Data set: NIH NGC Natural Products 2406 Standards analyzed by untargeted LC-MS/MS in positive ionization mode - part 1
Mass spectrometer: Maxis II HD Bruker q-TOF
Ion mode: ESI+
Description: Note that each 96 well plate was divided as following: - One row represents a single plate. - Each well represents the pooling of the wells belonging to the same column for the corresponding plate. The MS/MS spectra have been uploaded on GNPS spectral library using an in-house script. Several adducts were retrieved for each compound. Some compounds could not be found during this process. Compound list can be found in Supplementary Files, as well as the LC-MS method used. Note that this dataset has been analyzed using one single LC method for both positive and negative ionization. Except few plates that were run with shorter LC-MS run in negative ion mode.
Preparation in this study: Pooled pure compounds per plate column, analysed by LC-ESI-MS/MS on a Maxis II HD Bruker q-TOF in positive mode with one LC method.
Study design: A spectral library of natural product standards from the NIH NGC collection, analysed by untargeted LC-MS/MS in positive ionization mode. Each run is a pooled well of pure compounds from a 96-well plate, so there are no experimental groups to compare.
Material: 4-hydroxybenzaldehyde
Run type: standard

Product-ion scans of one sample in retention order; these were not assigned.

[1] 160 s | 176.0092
95.008 999; 104.016 344; 86.002 330; 116.004 209; 86.994 100; 76.996 76; 146.009 70; 125.011 46; 96.005 31; 107.002 25; 107.996 24; 78.991 23; 77.985 22; 105.010 22

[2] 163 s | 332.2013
124.111 999; 168.080 759; 144.082 293; 156.081 251; 182.094 250; 167.074 246; 170.095 243; 180.078 230; 183.067 224; 154.067 221; 194.098 180; 129.068 179; 155.071 178; 199.099 169

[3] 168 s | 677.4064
124.113 999; 677.412 937; 566.303 132; 345.078 130; 339.206 103; 125.117 100; 453.132 87; 228.107 78; 199.076 72; 126.128 65; 126.115 52; 242.118 50; 208.079 50; 455.189 47

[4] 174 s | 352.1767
152.061 999; 128.062 731; 153.069 500; 141.070 256; 154.077 241; 215.105 186; 115.055 179; 169.063 144; 155.059 123; 129.070 99; 179.060 95; 179.082 69; 127.054 60; 178.078 55

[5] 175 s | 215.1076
95.009 999; 146.008 436; 116.006 391; 104.013 282; 125.011 217; 86.004 163; 137.003 108; 152.060 93; 128.062 61; 96.000 59; 147.008 48; 86.996 34; 126.008 34; 153.066 31

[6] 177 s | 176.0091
95.009 999; 104.015 530; 86.003 383; 116.007 365; 96.000 222; 86.990 165; 76.997 134; 146.009 94; 125.015 92; 108.993 63; 117.004 59; 107.020 49; 116.143 46; 77.990 45

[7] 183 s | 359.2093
281.197 999; 143.091 942; 125.048 500; 246.151 192; 144.093 141; 282.200 118; 201.128 79; 200.146 69; 190.129 62; 218.162 57; 263.189 55; 141.077 53; 140.071 47; 126.054 46

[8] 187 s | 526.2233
177.018 999; 281.081 853; 195.030 777; 481.166 472; 482.166 207; 282.086 196; 107.047 155; 178.021 102; 271.060 85; 253.049 71; 239.072 66; 311.162 60; 248.091 50; 131.048 49

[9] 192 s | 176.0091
95.009 999; 104.014 411; 86.002 312; 116.005 226; 86.994 159; 76.997 132; 125.010 107; 137.002 86; 106.999 82; 79.022 57; 105.012 47; 109.987 46; 77.985 39; 93.095 38

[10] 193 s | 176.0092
95.009 999; 104.014 305; 86.004 222; 116.004 162; 95.999 132; 146.006 84; 125.011 78; 102.954 60; 97.003 50; 107.988 39; 87.999 30; 108.011 30; 105.013 29; 78.014 28

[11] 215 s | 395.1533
152.063 999; 153.070 878; 155.061 356; 197.098 329; 115.055 250; 128.061 215; 155.085 198; 154.077 171; 169.064 157; 79.021 146; 178.076 121; 182.072 112; 141.066 99; 179.058 93

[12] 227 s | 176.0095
95.008 999; 104.014 959; 86.000 721; 116.005 295; 95.998 238; 87.997 133; 138.001 105; 125.017 104; 86.994 102; 97.007 98; 82.000 92; 146.007 89; 95.117 87; 116.994 84

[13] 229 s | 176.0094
95.007 999; 116.005 328; 146.006 293; 86.000 231; 104.012 225; 125.010 191; 76.997 104; 86.045 94; 92.986 86; 154.969 73; 96.991 72; 86.030 53; 117.840 43

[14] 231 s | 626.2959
229.123 999; 289.142 878; 389.178 793; 229.083 590; 287.089 522; 329.152 406; 319.119 301; 549.245 268; 213.055 265; 265.121 220; 215.077 216; 109.027 213; 475.209 180; 237.127 174

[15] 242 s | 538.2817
171.081 999; 289.145 831; 229.122 580; 159.118 460; 355.213 394; 461.237 371; 489.234 330; 201.129 314; 172.090 242; 433.239 235; 201.091 220; 415.232 203; 183.119 190; 217.115 185

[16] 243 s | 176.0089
95.009 999; 86.002 503; 116.006 469; 125.011 359; 86.989 349; 76.997 224; 104.015 207; 146.012 198; 116.974 160; 103.999 160; 95.991 151; 94.978 132; 71.054 108; 77.976 86

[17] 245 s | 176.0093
95.010 999; 86.003 850; 116.006 681; 104.014 676; 146.007 408; 86.994 282; 106.999 161; 96.000 147; 98.923 134; 138.996 127; 103.888 55

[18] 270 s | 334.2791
256.265 999; 79.021 432; 257.266 102; 297.286 34; 72.085 30; 116.109 28; 88.057 23; 257.223 21

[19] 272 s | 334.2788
256.266 999; 79.020 535; 257.270 167; 186.194 134; 173.990 109; 88.075 102; 94.065 92; 258.923 88; 130.122 74; 152.973 66; 176.901 65; 220.958 65

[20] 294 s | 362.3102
284.294 999; 79.021 239; 298.871 176; 153.963 82; 139.920 68; 285.265 67; 178.896 64; 137.923 61; 321.899 55; 116.971 51; 152.953 51; 195.892 47; 111.117 46; 185.952 45

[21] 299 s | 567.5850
284.295 999; 285.299 204; 72.041 85; 199.207 53; 85.102 36; 283.296 36; 111.118 35; 206.208 32; 116.107 31; 71.072 30; 132.983 30; 178.057 30; 551.459 29; 218.120 29

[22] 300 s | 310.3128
310.315 999; 72.045 231; 128.106 71; 100.082 67; 142.122 59; 101.082 44; 170.153 39; 144.134 36

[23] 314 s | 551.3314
361.193 999; 417.254 551; 305.127 473; 473.318 404; 249.066 398; 362.201 153; 250.069 115; 418.255 98; 306.136 93; 417.213 60; 474.313 58; 147.115 44; 474.282 42; 363.189 37

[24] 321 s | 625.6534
313.330 999; 312.324 945; 314.332 210; 312.278 20

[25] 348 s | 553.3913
553.398 999; 313.184 736; 314.187 83; 359.034 28; 242.905 28; 263.204 28; 152.952 23; 225.039 22; 184.054 17

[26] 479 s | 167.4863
109.007 999; 101.998 733; 108.019 449; 100.003 330; 138.020 202; 101.005 181; 92.991 174; 100.993 164; 111.996 155; 100.091 147; 138.991 147; 134.915 142; 110.012 140; 87.991 139

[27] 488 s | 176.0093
95.008 999; 104.014 433; 116.005 216; 86.003 209; 125.009 157; 86.993 109; 146.007 99; 96.004 81; 96.074 45; 120.961 40; 97.000 39; 118.953 36; 84.968 35; 107.989 35

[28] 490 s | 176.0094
95.009 999; 104.015 388; 125.011 224; 116.006 218; 86.002 214; 88.000 128; 86.995 104; 76.997 66; 76.982 59; 137.004 51; 96.000 50; 146.013 42; 107.000 40; 117.007 40

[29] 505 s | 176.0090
95.009 999; 104.014 475; 116.004 431; 86.003 343; 120.002 99; 125.008 88; 146.013 75; 97.003 63; 107.000 61; 95.998 55; 120.965 33

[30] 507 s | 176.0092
95.008 999; 104.013 703; 125.011 385; 116.006 345; 95.998 146; 86.990 121; 146.008 107; 70.979 80; 106.997 77; 98.878 76; 77.987 68; 86.001 66; 86.104 62; 76.999 56
